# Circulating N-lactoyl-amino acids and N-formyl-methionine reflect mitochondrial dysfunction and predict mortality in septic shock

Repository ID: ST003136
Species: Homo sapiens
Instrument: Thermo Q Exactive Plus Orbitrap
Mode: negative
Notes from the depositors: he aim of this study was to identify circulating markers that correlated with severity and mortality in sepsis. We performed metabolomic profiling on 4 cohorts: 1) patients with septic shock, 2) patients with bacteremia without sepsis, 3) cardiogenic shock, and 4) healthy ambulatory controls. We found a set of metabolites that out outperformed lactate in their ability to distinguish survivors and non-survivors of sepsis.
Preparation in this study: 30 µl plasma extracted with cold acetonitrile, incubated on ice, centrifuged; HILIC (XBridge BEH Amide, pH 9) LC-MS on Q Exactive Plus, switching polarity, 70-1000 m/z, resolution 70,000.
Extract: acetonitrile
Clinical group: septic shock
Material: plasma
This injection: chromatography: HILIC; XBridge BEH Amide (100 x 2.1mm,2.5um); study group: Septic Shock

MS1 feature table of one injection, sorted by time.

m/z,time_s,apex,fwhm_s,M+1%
152.884,198,5.6e5,12,-
263.064,198,5.2e5,12,-
257.151,198,4.7e5,13,-
162.023,198,4.6e5,13,-
410.082,198,4.5e5,12,-
225.065,198,3.8e5,8,-
605.334,198,3.5e5,10,-
181.036,198,3.4e5,10,-
110.899,198,3.3e5,14,-
693.233,198,3.2e5,10,40
172.098,198,3.0e5,10,-
329.161,198,3.0e5,10,-
277.083,198,2.8e5,14,-
266.804,198,2.7e5,9,-
271.155,198,2.6e5,12,-
208.845,198,2.4e5,8,-
286.039,198,2.4e5,13,-
195.030,198,2.2e5,10,-
203.129,198,2.1e5,9,-
236.093,198,2.0e5,12,-
92.051,198,2.0e5,9,-
377.218,198,1.9e5,12,-
391.134,198,1.7e5,8,-
368.358,198,1.7e5,9,-
257.044,198,1.7e5,12,-
229.039,198,1.7e5,9,-
356.063,198,1.2e5,8,-
535.152,198,1.1e5,8,-
269.176,198,8.5e4,7,-
130.957,198,8.4e4,28,-
261.088,199,1.2e6,16,-
248.096,199,7.2e5,21,-
410.058,199,6.9e5,12,18
72.993,199,4.7e5,14,-
361.151,199,4.7e5,15,-
268.801,199,4.2e5,8,-
370.098,199,4.1e5,12,20
107.050,199,4.0e5,20,-
108.902,199,4.0e5,21,-
238.109,199,2.8e5,16,-
222.077,199,2.6e5,12,-
621.327,199,2.2e5,10,37
220.061,199,2.0e5,14,-
93.010,199,1.8e5,153,-
265.060,199,1.8e5,9,-
74.001,199,1.8e5,9,-
379.198,199,1.8e5,14,-
268.029,199,1.8e5,14,-
299.054,199,1.7e5,10,-
284.775,199,1.7e5,8,-
297.092,199,1.6e5,17,-
158.939,199,1.5e5,22,-
227.062,199,1.5e5,7,-
212.840,199,1.4e5,8,-
293.109,199,1.3e5,10,-
122.025,199,1.3e5,48,-
146.061,199,1.2e5,9,-
286.772,199,1.2e5,12,-
149.025,199,1.2e5,10,-
301.051,199,1.1e5,13,-
375.166,199,1.1e5,12,-
197.046,200,9.8e5,16,-
353.105,200,9.0e5,6,21
552.129,200,8.8e5,15,25
200.035,200,8.5e5,8,-
374.082,200,5.6e5,14,-
488.193,200,5.6e5,10,-
179.039,200,5.0e5,24,-
198.059,200,4.5e5,7,-
339.109,200,4.1e5,12,-
240.028,200,3.6e5,7,-
387.166,200,3.1e5,19,-
321.001,200,3.0e5,8,-
443.257,200,2.7e5,14,-
270.798,200,2.6e5,9,-
567.318,200,2.6e5,13,46
477.104,200,2.3e5,21,-
367.890,200,2.2e5,14,-
194.015,200,2.1e5,17,-
463.234,200,1.9e5,12,-
352.108,200,1.7e5,5,-
117.035,200,1.6e5,13,-
307.100,200,1.6e5,12,-
243.046,200,1.6e5,13,-
325.140,200,1.5e5,7,-
343.995,200,1.5e5,22,-
358.098,200,1.3e5,7,-
447.224,200,1.3e5,19,-
191.058,200,1.2e5,24,-
341.124,200,1.2e5,13,-
303.035,200,1.1e5,7,-
383.171,200,1.1e5,15,-
101.028,200,9.8e4,7,-
204.066,200,9.6e4,10,-
267.035,202,7.5e5,8,-
283.073,202,3.4e5,8,-
330.092,202,3.4e5,19,-
75.009,202,3.3e5,5,-
202.032,202,2.2e5,6,-
210.932,202,1.8e5,13,-
509.276,202,1.7e5,10,-
386.065,202,1.5e5,17,-
132.868,202,1.2e5,23,-
504.796,202,1.2e5,8,-
222.968,202,1.2e5,19,-
133.030,202,1.1e5,5,-
504.145,202,1.0e5,8,-
317.160,202,1.0e5,5,-
346.092,203,1.1e6,8,18
367.056,203,2.3e5,7,-
190.051,203,1.9e5,20,-
310.116,204,8.8e5,9,12
315.067,204,7.3e5,17,16
180.972,204,5.5e5,8,-
241.049,204,4.4e5,12,-
208.935,204,3.5e5,15,-
282.052,204,1.1e5,7,-
197.032,205,2.4e5,9,-
385.028,205,9.6e4,6,-
339.089,205,7.4e4,5,-
245.078,206,9.7e5,8,-
276.055,206,9.3e5,9,10
507.260,206,6.5e4,7,-
252.023,206,6.3e4,6,-
84.009,206,6.1e4,6,-
185.022,207,1.0e6,11,-
114.031,207,4.9e5,8,-
187.019,207,3.4e5,11,-
193.013,207,3.3e5,8,-
253.019,207,2.0e5,9,-
340.087,207,1.4e5,7,-
276.978,207,1.1e5,9,-
195.011,207,1.1e5,7,-
312.909,207,9.2e4,12,-
358.098,207,6.3e4,8,-
248.023,209,2.7e5,11,-
97.005,209,2.7e5,8,-
245.061,209,1.8e5,11,-
258.921,209,1.7e5,11,-
342.175,209,1.2e5,14,-
341.065,209,1.1e5,12,-
136.040,209,7.1e4,14,-
151.040,210,6.3e5,28,-
198.954,210,5.4e5,11,-
137.036,210,2.3e5,22,-
252.942,210,2.2e5,13,-
330.919,210,2.0e5,12,-
240.065,210,1.3e5,9,-
197.958,210,1.1e5,11,-
254.939,210,9.8e4,13,-
251.945,210,6.4e4,6,-
134.865,210,5.6e4,8,-
477.143,211,2.7e5,12,29
599.321,211,2.4e5,6,-
505.175,211,1.5e5,12,-
211.002,211,1.3e5,23,-
368.357,211,1.1e5,9,-
199.954,211,7.7e4,8,-
386.201,211,7.0e4,5,-
409.070,211,6.9e4,5,-
445.078,211,5.4e4,7,-
619.289,212,7.5e5,6,33
597.305,212,2.9e5,6,-
260.140,212,2.9e5,19,-
411.107,212,2.1e5,8,-
457.274,212,1.5e5,7,-
125.946,212,1.2e5,18,-
115.015,212,1.2e5,16,-
300.113,212,8.6e4,8,-
413.105,212,8.5e4,6,-
172.958,212,7.1e4,12,-
218.093,212,6.0e4,9,-
92.035,213,1.3e6,9,-
215.015,213,9.8e5,8,-
304.131,213,3.8e5,20,-
217.012,213,2.9e5,8,-
89.970,213,2.3e5,19,-
332.077,213,1.8e5,8,-
581.241,213,1.7e5,7,-
457.172,213,5.5e4,7,-
295.082,214,9.2e5,22,14
204.030,214,6.6e5,8,-
344.157,214,5.7e5,7,36
607.349,214,4.3e5,20,41
140.976,214,3.3e5,25,-
595.289,214,2.6e5,7,-
309.102,214,1.9e5,6,-
404.131,214,1.7e5,6,-
368.158,214,1.5e5,12,-
229.048,214,1.4e5,8,-
193.979,214,1.3e5,21,-
240.040,214,7.5e4,6,-
606.337,214,7.3e4,8,-
158.021,214,7.1e4,13,-
101.028,214,6.7e4,11,-
110.036,214,6.0e4,6,-
138.002,216,8.5e5,7,-
160.842,216,7.5e5,5,-
162.839,216,7.3e5,5,-
324.136,216,6.3e5,23,-
